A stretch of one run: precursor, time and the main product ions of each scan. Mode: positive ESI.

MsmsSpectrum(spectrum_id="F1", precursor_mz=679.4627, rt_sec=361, peak_list=[
    (168.022, 9),
    (204.988, 6),
    (217.090, 8),
    (237.017, 11),
    (269.143, 7),
    (337.103, 10),
    (338.046, 6),
    (352.430, 7),
    (365.134, 36),
    (366.133, 16),
    (418.069, 9),
    (464.284, 7),
    (513.614, 7),
    (585.006, 7),
    (596.604, 8),
    (621.448, 8),
    (622.025, 12),
    (679.461, 100)
])

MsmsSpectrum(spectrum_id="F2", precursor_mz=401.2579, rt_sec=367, peak_list=[
    (211.102, 11),
    (229.110, 17),
    (247.122, 51),
    (248.124, 6),
    (249.154, 3),
    (265.132, 100),
    (266.136, 10),
    (283.142, 12),
    (385.280, 4)
])

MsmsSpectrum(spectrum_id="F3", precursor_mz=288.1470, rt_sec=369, peak_list=[
    (137.012, 9),
    (148.963, 5),
    (149.013, 5),
    (152.977, 5),
    (165.008, 6),
    (171.016, 5),
    (174.989, 5),
    (193.046, 8),
    (211.099, 14),
    (229.118, 22),
    (229.155, 5),
    (247.121, 56),
    (247.198, 5),
    (248.126, 10),
    (265.131, 100),
    (266.134, 10),
    (283.152, 12),
    (284.242, 6)
])

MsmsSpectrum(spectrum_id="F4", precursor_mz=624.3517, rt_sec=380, peak_list=[
    (337.275, 3),
    (393.969, 3),
    (413.978, 2),
    (455.987, 2),
    (475.993, 3),
    (477.989, 5),
    (540.006, 14),
    (541.004, 3),
    (558.015, 6),
    (622.029, 100)
])

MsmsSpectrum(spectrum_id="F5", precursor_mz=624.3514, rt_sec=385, peak_list=[
    (393.969, 3),
    (415.970, 2),
    (455.988, 2),
    (475.992, 3),
    (477.989, 5),
    (540.007, 12),
    (558.017, 5),
    (622.029, 100)
])

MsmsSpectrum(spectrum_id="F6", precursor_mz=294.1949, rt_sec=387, peak_list=[
    (81.071, 9),
    (93.071, 3),
    (109.101, 3),
    (112.027, 3),
    (112.991, 7),
    (116.992, 3),
    (131.000, 25),
    (131.090, 3),
    (149.012, 23),
    (153.007, 4),
    (167.022, 48),
    (223.050, 14),
    (239.130, 19),
    (247.121, 5),
    (257.141, 25),
    (273.144, 3),
    (275.152, 100),
    (276.156, 14)
])

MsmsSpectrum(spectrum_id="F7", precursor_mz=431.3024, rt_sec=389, peak_list=[
    (112.027, 29),
    (131.001, 46),
    (149.012, 42),
    (167.023, 41),
    (203.111, 57),
    (223.049, 96),
    (239.131, 26),
    (257.141, 27),
    (257.213, 11),
    (275.152, 100),
    (276.152, 18),
    (293.163, 48),
    (294.195, 38),
    (294.695, 8),
    (311.178, 12),
    (331.179, 75),
    (349.191, 83),
    (350.192, 9)
])

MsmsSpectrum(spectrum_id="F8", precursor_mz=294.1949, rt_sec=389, peak_list=[
    (98.991, 5),
    (109.105, 11),
    (112.031, 7),
    (131.002, 31),
    (135.004, 5),
    (149.011, 35),
    (151.021, 6),
    (167.023, 40),
    (168.025, 7),
    (174.999, 6),
    (223.048, 17),
    (233.134, 5),
    (239.138, 7),
    (241.136, 6),
    (257.144, 39),
    (265.143, 5),
    (275.153, 100),
    (276.157, 14)
])

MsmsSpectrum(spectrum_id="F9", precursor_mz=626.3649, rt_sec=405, peak_list=[
    (136.073, 4),
    (137.080, 4),
    (172.102, 3),
    (269.936, 5),
    (291.938, 4),
    (339.289, 16),
    (353.946, 4),
    (456.994, 4),
    (540.000, 4),
    (541.001, 7),
    (542.011, 6),
    (559.035, 5),
    (560.023, 6),
    (572.330, 4),
    (622.025, 4),
    (623.033, 100),
    (623.130, 4),
    (624.029, 33)
])

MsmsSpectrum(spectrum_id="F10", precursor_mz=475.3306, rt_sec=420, peak_list=[
    (239.132, 12),
    (240.133, 4),
    (257.142, 21),
    (275.153, 100),
    (276.157, 11),
    (293.164, 44),
    (294.168, 3),
    (311.173, 5),
    (457.316, 3),
    (475.330, 2)
])

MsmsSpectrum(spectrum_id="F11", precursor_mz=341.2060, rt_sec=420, peak_list=[
    (105.032, 11),
    (116.974, 9),
    (145.013, 11),
    (163.005, 11),
    (163.028, 11),
    (170.996, 24),
    (187.010, 11),
    (189.007, 17),
    (239.130, 24),
    (240.207, 10),
    (257.144, 34),
    (275.154, 100),
    (276.168, 9),
    (293.164, 56),
    (294.168, 14),
    (311.169, 11),
    (339.220, 12),
    (341.206, 32)
])

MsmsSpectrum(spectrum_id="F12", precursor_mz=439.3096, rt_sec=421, peak_list=[
    (140.069, 3),
    (239.131, 9),
    (257.144, 17),
    (258.140, 7),
    (275.152, 100),
    (276.155, 14),
    (293.131, 3),
    (293.163, 33),
    (294.168, 6),
    (311.173, 3)
])

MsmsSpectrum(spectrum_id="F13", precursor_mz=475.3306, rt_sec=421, peak_list=[
    (239.132, 17),
    (240.135, 3),
    (257.141, 25),
    (258.147, 4),
    (275.153, 100),
    (276.158, 6),
    (293.163, 54),
    (294.164, 6),
    (311.178, 4),
    (457.316, 4)
])

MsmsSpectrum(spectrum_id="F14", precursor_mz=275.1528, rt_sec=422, peak_list=[
    (102.093, 1),
    (109.048, 1),
    (109.084, 1),
    (133.090, 1),
    (145.013, 2),
    (146.996, 2),
    (165.071, 1),
    (167.019, 1),
    (180.039, 1),
    (215.101, 1),
    (223.154, 2),
    (239.132, 15),
    (240.131, 1),
    (257.141, 38),
    (258.149, 7),
    (259.117, 1),
    (259.154, 1),
    (275.152, 100)
])

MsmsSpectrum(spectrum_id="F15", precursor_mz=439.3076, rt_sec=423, peak_list=[
    (123.011, 2),
    (201.184, 6),
    (239.131, 15),
    (240.133, 3),
    (257.143, 25),
    (258.150, 3),
    (259.147, 2),
    (275.153, 100),
    (275.281, 2),
    (275.308, 3),
    (276.156, 10),
    (277.163, 3),
    (293.164, 39),
    (294.172, 4),
    (311.174, 5),
    (335.191, 2),
    (353.197, 6)
])

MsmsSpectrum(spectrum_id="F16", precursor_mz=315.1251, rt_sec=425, peak_list=[
    (105.033, 10),
    (108.956, 6),
    (137.094, 7),
    (147.116, 6),
    (149.060, 62),
    (171.003, 5),
    (225.033, 6),
    (239.131, 17),
    (257.141, 19),
    (269.085, 8),
    (271.099, 15),
    (275.153, 100),
    (279.233, 9),
    (291.126, 6),
    (293.161, 51),
    (294.160, 7),
    (309.133, 12),
    (311.172, 7)
])

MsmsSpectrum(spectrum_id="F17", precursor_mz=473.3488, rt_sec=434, peak_list=[
    (109.103, 7),
    (112.028, 17),
    (131.002, 26),
    (149.012, 16),
    (167.022, 34),
    (185.034, 6),
    (217.126, 46),
    (223.048, 85),
    (267.162, 19),
    (285.174, 21),
    (285.243, 14),
    (303.184, 100),
    (304.186, 18),
    (321.191, 19),
    (322.226, 60),
    (322.726, 10),
    (359.210, 60),
    (377.222, 46)
])

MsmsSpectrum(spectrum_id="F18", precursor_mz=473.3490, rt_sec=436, peak_list=[
    (112.030, 13),
    (131.002, 8),
    (149.011, 31),
    (167.022, 33),
    (217.125, 46),
    (223.050, 63),
    (267.161, 15),
    (285.171, 27),
    (285.246, 13),
    (303.185, 100),
    (304.193, 17),
    (321.196, 20),
    (322.225, 32),
    (322.727, 17),
    (359.209, 48),
    (360.210, 8),
    (377.222, 34),
    (473.345, 19)
])

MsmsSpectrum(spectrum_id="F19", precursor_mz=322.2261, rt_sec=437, peak_list=[
    (104.997, 9),
    (131.001, 22),
    (149.012, 28),
    (157.017, 11),
    (162.969, 9),
    (167.023, 74),
    (185.029, 14),
    (211.204, 27),
    (223.056, 17),
    (265.152, 10),
    (267.163, 31),
    (283.155, 20),
    (285.176, 29),
    (285.236, 21),
    (297.111, 10),
    (301.171, 24),
    (303.185, 100),
    (304.189, 28)
])

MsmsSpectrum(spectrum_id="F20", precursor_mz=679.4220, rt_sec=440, peak_list=[
    (267.163, 13),
    (285.176, 28),
    (286.181, 6),
    (303.185, 100),
    (304.186, 14),
    (321.192, 20),
    (337.105, 5),
    (339.218, 6),
    (341.198, 28),
    (342.200, 6),
    (359.211, 45),
    (365.139, 17),
    (375.249, 16),
    (377.216, 10),
    (551.397, 6),
    (569.403, 17),
    (570.422, 7),
    (643.444, 8)
])

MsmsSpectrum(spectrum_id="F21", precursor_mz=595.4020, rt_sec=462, peak_list=[
    (301.195, 2),
    (317.178, 72),
    (318.182, 14),
    (319.184, 2),
    (335.189, 100),
    (336.193, 16)
])

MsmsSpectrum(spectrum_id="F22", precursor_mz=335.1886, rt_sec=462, peak_list=[
    (131.001, 9),
    (139.006, 9),
    (140.983, 26),
    (154.997, 12),
    (157.014, 12),
    (167.000, 15),
    (169.011, 13),
    (170.993, 8),
    (185.010, 11),
    (189.003, 22),
    (191.008, 10),
    (225.044, 10),
    (255.067, 8),
    (317.179, 82),
    (318.182, 30),
    (333.154, 10),
    (333.174, 11),
    (335.190, 100)
])

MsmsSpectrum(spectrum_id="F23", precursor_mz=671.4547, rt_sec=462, peak_list=[
    (136.090, 3),
    (317.179, 92),
    (318.185, 12),
    (319.193, 14),
    (319.270, 3),
    (321.233, 4),
    (323.005, 3),
    (335.190, 100),
    (336.191, 22),
    (337.204, 50),
    (338.206, 17),
    (353.192, 4),
    (355.216, 17),
    (356.222, 4),
    (377.268, 9),
    (392.245, 3),
    (393.230, 12),
    (671.455, 3)
])

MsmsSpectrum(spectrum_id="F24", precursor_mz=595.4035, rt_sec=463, peak_list=[
    (317.179, 67),
    (318.181, 12),
    (319.190, 3),
    (335.190, 100),
    (336.193, 19),
    (337.194, 3),
    (353.201, 3)
])

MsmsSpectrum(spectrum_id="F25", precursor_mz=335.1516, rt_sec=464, peak_list=[
    (131.001, 19),
    (140.983, 19),
    (148.987, 13),
    (149.006, 11),
    (152.983, 13),
    (157.013, 16),
    (158.974, 14),
    (165.021, 11),
    (166.999, 14),
    (169.014, 17),
    (170.998, 16),
    (174.990, 25),
    (181.011, 13),
    (189.008, 47),
    (317.177, 100),
    (318.185, 22),
    (331.135, 12),
    (333.160, 14)
])

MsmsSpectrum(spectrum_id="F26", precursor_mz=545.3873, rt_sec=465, peak_list=[
    (317.180, 83),
    (318.181, 11),
    (319.182, 5),
    (335.189, 100),
    (336.191, 26),
    (337.202, 3),
    (339.212, 2),
    (353.195, 4),
    (358.209, 3),
    (542.526, 2)
])

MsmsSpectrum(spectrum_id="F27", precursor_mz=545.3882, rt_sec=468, peak_list=[
    (301.198, 3),
    (317.178, 60),
    (318.180, 15),
    (319.191, 4),
    (335.189, 100),
    (336.196, 18),
    (337.203, 3),
    (353.193, 3),
    (494.011, 2),
    (528.480, 3)
])

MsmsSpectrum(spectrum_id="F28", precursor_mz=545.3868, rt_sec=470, peak_list=[
    (156.984, 5),
    (161.007, 5),
    (170.915, 7),
    (243.062, 5),
    (259.120, 5),
    (265.001, 7),
    (267.159, 6),
    (285.115, 5),
    (309.173, 5),
    (317.181, 83),
    (318.191, 12),
    (330.064, 6),
    (335.188, 100),
    (336.194, 14),
    (337.116, 5),
    (337.209, 11),
    (353.205, 7),
    (494.016, 5)
])

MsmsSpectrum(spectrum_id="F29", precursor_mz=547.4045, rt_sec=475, peak_list=[
    (293.178, 23),
    (294.180, 5),
    (311.190, 83),
    (312.191, 20),
    (313.203, 3),
    (314.238, 2),
    (329.200, 100),
    (330.201, 9),
    (331.211, 5),
    (334.201, 2)
])

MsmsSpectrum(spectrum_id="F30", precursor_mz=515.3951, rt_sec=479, peak_list=[
    (112.029, 19),
    (131.001, 13),
    (149.011, 17),
    (167.023, 21),
    (223.048, 78),
    (231.142, 71),
    (240.155, 17),
    (295.197, 28),
    (313.201, 27),
    (331.216, 100),
    (332.219, 16),
    (349.227, 11),
    (350.257, 90),
    (350.762, 22),
    (387.242, 52),
    (388.245, 13),
    (405.258, 22),
    (406.260, 10)
])

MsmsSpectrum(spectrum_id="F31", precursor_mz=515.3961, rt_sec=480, peak_list=[
    (112.032, 11),
    (131.001, 10),
    (149.012, 16),
    (167.022, 16),
    (223.050, 53),
    (231.142, 30),
    (295.192, 15),
    (296.200, 16),
    (313.204, 30),
    (313.276, 13),
    (331.217, 100),
    (332.219, 22),
    (349.219, 16),
    (350.255, 55),
    (350.754, 13),
    (351.259, 14),
    (387.242, 49),
    (405.250, 35)
])

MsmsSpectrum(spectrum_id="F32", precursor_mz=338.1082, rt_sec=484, peak_list=[
    (116.983, 45),
    (131.001, 71),
    (140.984, 34),
    (142.976, 39),
    (143.000, 44),
    (149.008, 43),
    (151.004, 59),
    (156.999, 42),
    (161.012, 42),
    (170.996, 81),
    (174.990, 87),
    (176.987, 89),
    (177.020, 55),
    (185.009, 60),
    (189.007, 100),
    (201.005, 42),
    (203.018, 41),
    (319.199, 96)
])

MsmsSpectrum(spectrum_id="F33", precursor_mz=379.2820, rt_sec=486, peak_list=[
    (122.975, 11),
    (149.007, 8),
    (163.016, 8),
    (170.995, 11),
    (174.991, 12),
    (184.072, 11),
    (187.004, 12),
    (189.003, 11),
    (201.005, 14),
    (206.049, 9),
    (209.025, 8),
    (211.082, 9),
    (223.069, 9),
    (233.077, 10),
    (332.142, 11),
    (333.137, 8),
    (337.206, 19),
    (379.281, 100)
])

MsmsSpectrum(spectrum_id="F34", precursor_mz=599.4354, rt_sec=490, peak_list=[
    (319.194, 23),
    (320.194, 4),
    (337.204, 100),
    (338.207, 21),
    (339.207, 2),
    (355.216, 20),
    (356.220, 5)
])

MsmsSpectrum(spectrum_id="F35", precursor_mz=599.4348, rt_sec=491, peak_list=[
    (319.195, 18),
    (320.204, 2),
    (337.204, 100),
    (338.209, 18),
    (339.204, 4),
    (355.219, 17),
    (356.218, 2)
])

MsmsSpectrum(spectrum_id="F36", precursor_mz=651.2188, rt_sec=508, peak_list=[
    (98.983, 4),
    (130.996, 5),
    (184.073, 33),
    (185.081, 6),
    (203.019, 5),
    (277.012, 4),
    (296.291, 4),
    (337.104, 100),
    (338.109, 18),
    (338.183, 4),
    (339.109, 4),
    (364.189, 4),
    (366.106, 4),
    (368.210, 5),
    (409.429, 4),
    (456.796, 4),
    (511.163, 6),
    (540.037, 4)
])

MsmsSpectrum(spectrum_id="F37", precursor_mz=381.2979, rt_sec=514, peak_list=[
    (130.999, 49),
    (149.011, 24),
    (151.005, 25),
    (157.015, 44),
    (161.010, 38),
    (167.035, 39),
    (170.995, 86),
    (174.990, 97),
    (176.986, 26),
    (181.052, 54),
    (183.049, 24),
    (185.010, 94),
    (187.004, 26),
    (189.006, 100),
    (191.001, 43),
    (195.068, 44),
    (199.026, 42),
    (203.022, 69)
])

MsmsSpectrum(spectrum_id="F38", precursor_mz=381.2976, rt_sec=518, peak_list=[
    (130.999, 62),
    (140.986, 32),
    (149.009, 20),
    (151.003, 20),
    (153.022, 24),
    (157.014, 37),
    (161.011, 28),
    (167.037, 43),
    (170.991, 52),
    (174.989, 57),
    (176.984, 25),
    (181.050, 54),
    (185.011, 73),
    (189.005, 100),
    (190.998, 37),
    (199.026, 21),
    (201.018, 36),
    (381.296, 29)
])

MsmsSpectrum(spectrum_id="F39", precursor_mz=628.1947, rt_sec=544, peak_list=[
    (167.055, 16),
    (223.062, 79),
    (224.059, 14),
    (225.047, 32),
    (267.000, 13),
    (281.050, 18),
    (285.011, 45),
    (297.078, 22),
    (299.060, 77),
    (300.062, 17),
    (355.068, 100),
    (356.076, 37),
    (357.071, 30),
    (359.032, 37),
    (360.029, 12),
    (371.105, 23),
    (373.085, 14),
    (429.094, 16)
])

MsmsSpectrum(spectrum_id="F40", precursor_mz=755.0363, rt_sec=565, peak_list=[
    (101.094, 5),
    (117.089, 11),
    (125.013, 4),
    (131.089, 5),
    (184.073, 100),
    (185.071, 5),
    (233.170, 10),
    (255.152, 5),
    (361.274, 10),
    (391.283, 4),
    (392.301, 6),
    (505.335, 9),
    (563.373, 9),
    (570.512, 4),
    (621.416, 4),
    (679.466, 8),
    (697.481, 7),
    (737.504, 9)
])

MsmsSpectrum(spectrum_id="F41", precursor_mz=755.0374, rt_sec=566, peak_list=[
    (117.089, 7),
    (184.072, 100),
    (205.150, 8),
    (215.144, 6),
    (307.300, 7),
    (313.203, 7),
    (361.281, 9),
    (362.271, 8),
    (367.273, 8),
    (390.259, 7),
    (391.320, 7),
    (447.290, 17),
    (505.338, 8),
    (563.401, 6),
    (621.433, 7),
    (679.462, 9),
    (737.511, 7),
    (738.498, 10)
])

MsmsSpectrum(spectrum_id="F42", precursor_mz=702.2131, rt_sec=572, peak_list=[
    (167.055, 12),
    (184.074, 40),
    (223.065, 32),
    (225.044, 22),
    (281.054, 12),
    (285.010, 39),
    (299.060, 60),
    (341.018, 15),
    (355.069, 100),
    (356.067, 27),
    (357.068, 16),
    (359.028, 54),
    (360.031, 22),
    (361.029, 12),
    (371.103, 16),
    (372.099, 13),
    (373.079, 15),
    (429.091, 28)
])

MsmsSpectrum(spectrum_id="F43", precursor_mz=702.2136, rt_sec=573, peak_list=[
    (167.055, 18),
    (184.074, 32),
    (223.063, 43),
    (224.063, 14),
    (225.041, 22),
    (267.001, 13),
    (281.049, 15),
    (285.010, 23),
    (297.078, 13),
    (299.062, 58),
    (355.071, 100),
    (356.070, 35),
    (357.064, 17),
    (359.030, 40),
    (360.026, 13),
    (371.102, 20),
    (373.090, 14),
    (429.088, 16)
])

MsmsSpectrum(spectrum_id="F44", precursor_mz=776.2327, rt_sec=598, peak_list=[
    (167.054, 17),
    (223.063, 32),
    (225.046, 14),
    (281.050, 20),
    (285.008, 28),
    (299.063, 63),
    (300.063, 18),
    (303.019, 12),
    (341.017, 12),
    (355.069, 100),
    (356.071, 42),
    (357.071, 11),
    (359.028, 66),
    (360.026, 14),
    (371.102, 30),
    (373.079, 23),
    (429.089, 34),
    (445.117, 12)
])

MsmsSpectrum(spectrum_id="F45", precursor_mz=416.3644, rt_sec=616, peak_list=[
    (107.047, 4),
    (122.071, 8),
    (123.086, 4),
    (150.068, 20),
    (151.075, 100),
    (152.081, 15),
    (153.084, 5),
    (163.076, 4),
    (164.078, 4),
    (176.083, 4),
    (177.088, 4),
    (191.103, 15),
    (192.111, 8),
    (205.119, 6),
    (235.894, 4),
    (286.098, 5),
    (357.241, 4),
    (416.363, 31)
])

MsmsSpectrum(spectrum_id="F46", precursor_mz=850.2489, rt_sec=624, peak_list=[
    (167.059, 14),
    (223.063, 11),
    (225.045, 21),
    (281.054, 26),
    (285.011, 10),
    (299.064, 30),
    (300.067, 10),
    (355.070, 100),
    (356.072, 44),
    (357.063, 22),
    (359.029, 47),
    (360.028, 12),
    (371.101, 35),
    (372.102, 15),
    (373.088, 11),
    (429.089, 30),
    (430.088, 11),
    (445.125, 9)
])

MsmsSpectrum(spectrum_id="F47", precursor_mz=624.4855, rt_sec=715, peak_list=[
    (287.947, 2),
    (289.939, 3),
    (349.959, 3),
    (393.968, 6),
    (455.982, 5),
    (477.991, 6),
    (540.006, 11),
    (558.014, 4),
    (559.024, 2),
    (622.030, 100)
])

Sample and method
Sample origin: Homo sapiens
MS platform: maXis
This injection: material: breast milk; method: positive ESI, C18 RP-UPLC, maXis Impact, 5 uL injection; clinical group: healthy; extract: methanol-water (4:1)
MassIVE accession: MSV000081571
